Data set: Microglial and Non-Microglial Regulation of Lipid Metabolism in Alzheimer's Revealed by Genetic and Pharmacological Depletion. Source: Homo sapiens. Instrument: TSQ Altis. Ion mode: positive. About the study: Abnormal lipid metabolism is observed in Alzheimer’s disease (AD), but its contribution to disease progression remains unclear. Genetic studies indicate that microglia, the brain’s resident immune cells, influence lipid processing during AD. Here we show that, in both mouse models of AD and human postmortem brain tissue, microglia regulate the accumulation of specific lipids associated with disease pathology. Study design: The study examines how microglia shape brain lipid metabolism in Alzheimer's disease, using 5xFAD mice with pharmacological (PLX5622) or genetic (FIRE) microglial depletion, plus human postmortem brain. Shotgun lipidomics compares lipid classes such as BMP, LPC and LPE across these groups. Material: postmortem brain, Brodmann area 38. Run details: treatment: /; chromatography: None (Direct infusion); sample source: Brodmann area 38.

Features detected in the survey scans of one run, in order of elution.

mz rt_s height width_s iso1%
885.7 349 3.0e5 18 -
687.7 349 2.7e5 13 -
612.1 349 2.7e5 6 -
754.9 350 4.2e5 8 -
606.8 350 4.2e5 5 -
671.2 350 4.0e5 18 -
897.7 350 3.1e5 30 -
600.9 350 2.8e5 16 -
939.6 350 2.8e5 7 -
936.6 350 2.7e5 22 -
605.1 351 5.9e5 14 -
697.7 351 4.6e5 6 -
660.0 351 4.2e5 22 -
773.6 351 4.1e5 40 -
640.5 351 3.9e5 18 -
698.6 351 3.8e5 19 -
935.2 351 3.8e5 9 -
864.6 351 3.3e5 71 -
608.1 351 3.3e5 9 -
686.9 351 3.2e5 23 -
649.0 351 2.7e5 23 -
944.6 351 2.7e5 6 -
710.2 352 4.9e5 10 -
603.6 352 3.5e5 33 -
622.5 352 3.3e5 47 -
610.7 352 3.1e5 17 -
668.6 352 2.8e5 10 -
937.5 352 2.7e5 23 -
601.2 353 4.1e5 22 -
607.2 353 4.0e5 14 -
842.9 353 3.5e5 9 -
678.1 353 3.4e5 51 -
912.4 353 3.2e5 11 -
871.2 353 3.0e5 8 -
684.8 353 2.8e5 16 -
971.5 353 2.7e5 15 -
688.7 353 2.7e5 6 -
947.9 354 8.6e5 17 -
844.9 354 5.2e5 7 -
625.4 354 4.8e5 17 -
